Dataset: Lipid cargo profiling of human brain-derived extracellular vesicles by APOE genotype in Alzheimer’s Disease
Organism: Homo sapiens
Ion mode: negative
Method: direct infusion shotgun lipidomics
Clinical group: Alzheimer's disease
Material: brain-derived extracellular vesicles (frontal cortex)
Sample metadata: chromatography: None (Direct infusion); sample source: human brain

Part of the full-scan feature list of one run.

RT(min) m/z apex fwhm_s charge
0.98 849.644 4.9e5 4 1
0.98 777.567 4.8e5 3 1
0.98 848.640 4.8e5 3 -
0.98 883.536 4.3e5 3 1
0.98 806.548 4.2e5 3 1
0.98 876.626 3.8e5 4 1
0.98 792.533 3.8e5 9 -
0.98 793.601 3.8e5 3 1
0.98 599.502 3.6e5 3 -
0.98 858.661 3.5e5 3 1
0.98 762.567 3.5e5 9 1
0.98 861.552 3.3e5 2 1
0.98 771.534 3.3e5 3 -
0.98 767.521 3.2e5 4 -
0.98 763.554 3.2e5 3 1
0.98 878.605 3.2e5 5 -
0.98 816.533 3.0e5 3 -
0.98 766.540 2.9e5 10 -
0.98 754.943 2.8e5 10 -
0.98 800.546 2.8e5 3 -
0.98 744.556 2.7e5 2 -
0.98 874.655 2.7e5 4 1
0.98 886.609 2.7e5 3 1
0.98 905.660 2.6e5 4 -
0.98 872.677 2.5e5 4 -
0.98 567.951 2.4e5 4 -
0.98 575.948 2.3e5 4 -
0.98 876.671 2.3e5 3 1
0.98 759.519 2.3e5 3 -
0.98 909.552 2.3e5 4 1
0.98 693.472 2.3e5 3 -
0.98 720.941 2.2e5 9 -
0.98 849.663 2.2e5 2 -
0.98 824.547 2.2e5 4 1
0.98 634.949 2.2e5 4 -
0.98 712.990 2.2e5 4 -
0.98 588.495 2.1e5 2 -
0.98 741.945 2.0e5 4 -
0.98 690.946 1.9e5 4 -
0.98 933.537 1.9e5 4 -
0.98 856.539 1.9e5 4 -
0.98 913.583 1.9e5 2 -
0.98 700.941 1.9e5 3 -
0.98 852.507 1.9e5 3 -
0.98 574.479 1.8e5 3 -
0.98 573.486 1.8e5 3 -
0.98 656.577 1.8e5 5 -
0.98 728.562 1.8e5 3 -
0.98 776.559 1.8e5 9 -
0.98 862.611 1.8e5 4 -
0.98 628.564 1.7e5 3 -
0.98 774.543 1.7e5 4 -
0.98 681.504 1.6e5 4 -
0.98 680.576 1.6e5 4 -
0.98 861.896 1.6e5 11 -
0.98 674.486 1.5e5 5 -
0.98 626.447 1.5e5 3 -
0.98 701.533 1.5e5 2 -
0.98 833.520 1.5e5 4 -
0.98 725.940 7.2e5 3 -
0.98 808.933 4.2e5 3 -
0.98 793.440 3.3e5 2 -
0.98 959.425 2.3e5 3 2
0.98 767.940 2.2e5 3 -
0.98 762.522 2.2e5 4 -
0.98 721.504 2.0e5 4 1
0.98 619.417 1.8e5 2 -
0.98 734.943 1.5e5 10 -
1.02 609.951 1.4e6 8 -
1.02 559.954 1.3e6 17 -
1.02 592.950 1.0e6 13 -
1.02 908.926 5.5e5 8 -
1.02 975.924 5.4e5 6 -
1.02 625.945 5.0e5 6 -
1.02 643.448 3.6e5 9 -
1.02 743.443 3.6e5 6 -
1.02 617.948 3.5e5 10 -
1.02 667.945 3.5e5 4 -
1.02 991.919 3.4e5 10 -
1.02 726.946 2.7e5 6 -
1.02 654.949 2.7e5 13 -
1.02 843.436 2.7e5 8 -
1.02 624.955 2.5e5 17 -
1.02 817.936 2.3e5 6 -
1.02 700.941 2.2e5 6 -
1.02 708.938 2.2e5 12 -
1.02 684.946 2.2e5 10 -
1.02 841.933 2.1e5 6 -
1.02 691.947 2.0e5 10 -
1.02 577.456 1.9e5 9 -
1.02 974.922 1.9e5 10 -
1.02 859.431 1.8e5 8 -
1.02 791.939 1.7e5 8 -
1.03 958.923 5.2e5 6 -
1.03 920.927 2.3e5 12 -
1.03 710.447 2.2e5 12 -
1.03 750.938 1.9e5 6 -
1.03 676.444 1.7e5 9 -
1.04 826.940 1.6e5 6 -
1.05 909.932 2.4e5 6 -
